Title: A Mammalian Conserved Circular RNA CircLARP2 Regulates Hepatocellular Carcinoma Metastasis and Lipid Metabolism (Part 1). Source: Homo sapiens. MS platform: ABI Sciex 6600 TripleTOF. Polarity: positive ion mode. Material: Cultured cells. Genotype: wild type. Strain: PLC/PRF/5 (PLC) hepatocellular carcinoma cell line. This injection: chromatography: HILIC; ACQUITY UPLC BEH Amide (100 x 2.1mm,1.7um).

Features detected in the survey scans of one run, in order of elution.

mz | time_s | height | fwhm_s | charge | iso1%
852.5550 | 492 | 4.9e6 | 9 | 1 | 61
897.4794 | 492 | 2.8e6 | 4 | 1 | 49
1585.0262 | 492 | 2.6e6 | 3 | 1 | 87
696.5391 | 492 | 2.2e6 | 7 | - | -
714.5431 | 492 | 2.1e6 | 8 | - | -
722.5305 | 492 | 2.1e6 | 5 | - | -
313.2729 | 492 | 4.2e6 | 9 | - | -
595.4715 | 492 | 2.4e6 | 4 | - | -
1458.0495 | 493 | 3.3e6 | 13 | 1 | 87
738.5637 | 495 | 8.1e6 | 7 | 1 | 43
929.5093 | 495 | 2.3e6 | 14 | - | -
734.5697 | 496 | 1.2e7 | 7 | 1 | 64
1484.0659 | 496 | 5.6e6 | 9 | 1 | 59
490.4609 | 496 | 2.8e6 | 4 | - | -
1589.0565 | 496 | 2.0e6 | 8 | 1 | 136
1482.0474 | 496 | 2.0e6 | 8 | - | -
686.5089 | 496 | 1.8e6 | 6 | - | -
1434.0500 | 497 | 2.1e7 | 9 | 1 | 93
339.2886 | 497 | 6.1e6 | 17 | - | -
1615.0781 | 497 | 4.6e6 | 8 | 1 | 123
820.5042 | 497 | 2.1e6 | 5 | - | -
907.5288 | 497 | 1.7e7 | 11 | 1 | 59
734.4949 | 497 | 1.2e7 | 15 | 1 | 39
549.4867 | 497 | 1.2e7 | 17 | - | -
726.5411 | 497 | 6.4e6 | 7 | 1 | 34
834.5830 | 497 | 6.0e6 | 7 | 1 | 48
752.5785 | 497 | 3.6e6 | 5 | 1 | 60
1770.0879 | 497 | 3.0e6 | 6 | 1 | 85
340.2921 | 497 | 2.6e6 | 8 | - | -
930.6039 | 498 | 1.5e7 | 9 | 1 | 58
1561.1000 | 498 | 2.4e6 | 7 | - | -
538.5184 | 499 | 9.6e6 | 8 | 1 | 50
923.4955 | 499 | 3.4e6 | 11 | - | -
1492.0346 | 499 | 3.2e6 | 7 | 1 | 58
1278.8867 | 499 | 2.9e6 | 6 | 1 | 95
1010.6604 | 499 | 2.7e6 | 8 | 1 | 63
1032.6426 | 499 | 2.6e6 | 7 | - | -
1647.0454 | 499 | 2.0e6 | 5 | 1 | 88
621.4863 | 500 | 1.2e7 | 7 | - | -
672.5399 | 500 | 5.2e6 | 7 | - | -
734.5467 | 500 | 4.7e6 | 8 | - | -
1637.0571 | 500 | 2.9e6 | 8 | 1 | 102
774.5650 | 500 | 2.7e6 | 12 | 1 | 59
217.9623 | 500 | 2.3e6 | 19 | - | -
833.5772 | 500 | 2.0e6 | 18 | - | -
1510.0814 | 501 | 5.9e6 | 7 | 1 | 119
784.4835 | 501 | 2.5e6 | 8 | - | -
764.5560 | 502 | 6.5e6 | 8 | 1 | 49
492.4765 | 502 | 4.7e6 | 6 | 1 | 41
786.5982 | 502 | 2.1e6 | 9 | - | -
762.5417 | 503 | 1.4e7 | 9 | 1 | 47
716.5204 | 503 | 1.1e7 | 10 | 1 | 53
654.5286 | 503 | 8.9e6 | 6 | 1 | 46
622.4898 | 503 | 4.9e6 | 9 | - | -
651.5335 | 503 | 4.7e6 | 8 | - | -
784.5135 | 503 | 3.6e6 | 11 | - | -
708.5530 | 503 | 3.6e6 | 11 | 1 | 54
594.4842 | 503 | 3.5e6 | 9 | - | -
699.5398 | 503 | 3.0e6 | 6 | - | -
673.5422 | 503 | 2.7e6 | 5 | - | -
803.5366 | 503 | 5.8e6 | 8 | - | -
1265.7323 | 503 | 2.2e6 | 5 | - | -
768.4924 | 506 | 9.1e6 | 8 | 1 | 53
760.5111 | 506 | 7.0e6 | 17 | - | -
820.5048 | 506 | 6.0e6 | 8 | 1 | 47
550.4897 | 506 | 4.8e6 | 17 | - | -
1482.0457 | 506 | 4.7e6 | 8 | 1 | 87
521.4556 | 506 | 4.1e6 | 8 | 1 | 41
693.4460 | 506 | 2.2e6 | 6 | - | -
828.5504 | 507 | 5.4e6 | 6 | - | -
814.5048 | 507 | 3.6e6 | 4 | 1 | 81
394.4034 | 507 | 2.4e6 | 5 | - | -
662.4741 | 508 | 6.4e6 | 7 | 1 | 35
786.4766 | 508 | 3.8e6 | 7 | 1 | 66
770.4541 | 508 | 2.0e6 | 4 | - | -
810.5269 | 509 | 5.0e6 | 13 | - | -
587.5021 | 509 | 4.5e6 | 8 | 1 | 39
1366.1199 | 509 | 2.2e6 | 8 | 3 | 162
672.5501 | 509 | 1.9e6 | 7 | - | -
1419.0868 | 510 | 9.9e6 | 7 | 1 | 83
1441.0706 | 510 | 5.5e6 | 6 | 1 | 78
1400.0918 | 510 | 4.6e6 | 5 | 1 | 87
814.5362 | 510 | 4.5e6 | 7 | 1 | 44
773.5096 | 510 | 2.6e6 | 8 | - | -
750.5415 | 510 | 2.5e6 | 8 | 1 | 52
861.5464 | 510 | 2.3e6 | 8 | - | -
750.5055 | 510 | 2.0e6 | 8 | - | -
788.5573 | 511 | 1.1e7 | 16 | 1 | 51
727.5118 | 511 | 8.1e6 | 10 | - | -
906.6005 | 511 | 5.0e6 | 9 | 1 | 57
736.5823 | 511 | 3.2e6 | 8 | 1 | 39
811.5294 | 511 | 2.5e6 | 12 | - | -
1467.0804 | 511 | 2.4e6 | 5 | - | -
712.4886 | 511 | 2.3e6 | 10 | 1 | 67
837.5447 | 511 | 2.1e6 | 12 | - | -
742.5358 | 512 | 1.1e7 | 32 | 1 | 45
1445.1063 | 512 | 6.9e6 | 5 | 1 | 67
1378.1099 | 512 | 6.2e6 | 5 | 1 | 89
1486.0814 | 512 | 5.0e6 | 8 | 1 | 90
652.4664 | 512 | 4.3e6 | 7 | 1 | 41
671.5469 | 512 | 4.2e6 | 7 | - | -
1468.0877 | 512 | 3.6e6 | 5 | 1 | 72
722.5876 | 512 | 3.5e6 | 7 | - | -
251.1999 | 512 | 2.4e6 | 47 | - | -
734.5691 | 513 | 4.4e6 | 19 | 1 | 52
1534.0745 | 513 | 2.1e6 | 7 | - | -
662.5101 | 514 | 1.4e7 | 8 | 1 | 46
680.5441 | 514 | 6.1e6 | 7 | 1 | 39
794.5091 | 514 | 4.5e6 | 7 | 1 | 46
518.4919 | 514 | 2.9e6 | 7 | - | -
721.5425 | 514 | 2.7e6 | 6 | - | -
1508.0605 | 514 | 2.3e6 | 8 | 1 | 83
721.5836 | 514 | 8.8e6 | 7 | - | -
1512.0928 | 514 | 4.2e6 | 9 | 1 | 83
698.5551 | 514 | 3.9e6 | 7 | 1 | 46
761.5136 | 514 | 3.2e6 | 19 | - | -
1423.0536 | 514 | 3.0e6 | 6 | - | -
506.4923 | 514 | 2.6e6 | 7 | - | -
778.5337 | 515 | 2.9e7 | 23 | 1 | 56
834.5834 | 515 | 1.6e7 | 9 | 1 | 47
856.5831 | 515 | 1.0e7 | 9 | 1 | 68
848.6079 | 515 | 5.2e6 | 4 | 1 | 43
836.5411 | 515 | 4.1e6 | 10 | - | -
870.5892 | 515 | 3.5e6 | 7 | 1 | 67
707.5301 | 515 | 2.7e6 | 8 | - | -
1081.6953 | 515 | 1.8e6 | 4 | - | -
788.5202 | 516 | 2.0e7 | 7 | 1 | 50
714.5031 | 516 | 1.9e7 | 7 | 1 | 38
764.5566 | 516 | 1.7e7 | 7 | 1 | 45
547.4709 | 516 | 1.4e7 | 8 | 1 | 37
613.5175 | 516 | 1.0e7 | 8 | 1 | 38
885.5453 | 516 | 4.5e6 | 10 | 1 | 48
1449.0701 | 516 | 4.3e6 | 6 | 1 | 68
1103.6790 | 516 | 2.7e6 | 6 | 1 | 64
1422.0498 | 516 | 2.0e6 | 6 | - | -
1227.7550 | 517 | 2.7e7 | 9 | 1 | 67
902.5730 | 517 | 4.5e6 | 8 | 1 | 74
1024.6747 | 517 | 4.3e6 | 7 | 1 | 53
647.5021 | 517 | 4.1e6 | 7 | - | -
1472.0633 | 517 | 4.0e6 | 8 | 1 | 82
1560.0974 | 517 | 3.9e6 | 7 | - | -
931.6067 | 517 | 1.8e6 | 11 | - | -
1536.0969 | 518 | 4.8e6 | 14 | 1 | 88
1265.7104 | 518 | 3.1e6 | 7 | 1 | 72
264.2679 | 518 | 2.3e6 | 9 | - | -
520.5077 | 519 | 4.2e6 | 8 | 1 | 37
710.4713 | 519 | 3.9e6 | 8 | - | -
1209.7443 | 519 | 3.5e6 | 9 | 1 | 59
1006.6643 | 519 | 3.1e6 | 7 | - | -
870.5216 | 519 | 2.5e6 | 7 | - | -
840.5493 | 519 | 3.9e6 | 9 | 1 | 56
1561.1031 | 519 | 3.6e6 | 7 | 1 | 73
1040.6702 | 520 | 5.7e6 | 6 | 1 | 68
1022.6611 | 520 | 2.8e6 | 6 | 1 | 50
1062.6526 | 521 | 6.1e6 | 6 | 1 | 49
861.5465 | 521 | 3.6e6 | 9 | 1 | 49
738.5054 | 522 | 2.8e7 | 7 | 1 | 45
703.5733 | 522 | 1.3e7 | 11 | - | -
597.4865 | 522 | 9.6e6 | 6 | 1 | 47
810.6012 | 522 | 5.4e6 | 7 | 1 | 60
883.5287 | 522 | 3.7e6 | 10 | 1 | 53
762.5626 | 522 | 3.5e6 | 6 | - | -
710.5063 | 522 | 2.0e6 | 7 | - | -
688.5259 | 522 | 1.8e7 | 18 | - | -
1340.8959 | 522 | 9.7e6 | 7 | 2 | 204
878.5734 | 522 | 4.9e6 | 7 | 1 | 48
536.5023 | 522 | 3.1e6 | 8 | 1 | 38
563.5025 | 522 | 2.6e6 | 7 | 1 | 39
894.6006 | 522 | 2.6e6 | 7 | 3 | 98
366.1387 | 522 | 2.4e6 | 5 | - | -
823.5301 | 522 | 2.0e6 | 6 | - | -
676.5251 | 522 | 1.9e6 | 8 | - | -
828.5496 | 523 | 1.3e7 | 11 | 1 | 58
686.5083 | 523 | 4.3e6 | 8 | 1 | 47
844.5229 | 523 | 2.6e6 | 8 | 1 | 52
753.5595 | 523 | 2.2e6 | 11 | - | -
737.5545 | 523 | 1.8e6 | 7 | - | -
1509.0683 | 523 | 1.8e6 | 8 | - | -
715.5736 | 524 | 1.7e7 | 7 | 1 | 43
822.5257 | 524 | 2.3e6 | 11 | - | -
738.5415 | 525 | 6.8e6 | 8 | 1 | 52
720.4966 | 525 | 4.4e6 | 7 | 1 | 47
764.5206 | 526 | 6.5e6 | 7 | - | -
1524.0973 | 526 | 4.6e6 | 8 | 1 | 103
1498.0823 | 526 | 4.2e6 | 9 | 1 | 69
752.5572 | 526 | 3.8e6 | 8 | - | -
1458.0475 | 526 | 3.3e6 | 6 | 1 | 91
808.5039 | 526 | 2.8e6 | 12 | 1 | 53
896.5341 | 526 | 2.2e6 | 9 | - | -
681.4451 | 526 | 2.0e6 | 5 | - | -
478.4614 | 526 | 1.8e6 | 7 | - | -
741.5518 | 527 | 1.2e7 | 7 | 1 | 38
1474.0816 | 527 | 9.0e6 | 7 | 1 | 89
1436.0657 | 527 | 8.5e6 | 7 | 1 | 111
1448.0667 | 527 | 5.2e6 | 7 | 1 | 73
651.5332 | 527 | 4.4e6 | 9 | 1 | 60
1496.0644 | 527 | 2.8e6 | 7 | 1 | 69
836.6147 | 527 | 2.3e6 | 7 | 1 | 42
1470.0493 | 527 | 2.1e6 | 7 | - | -
1563.1155 | 527 | 2.0e6 | 7 | 1 | 80
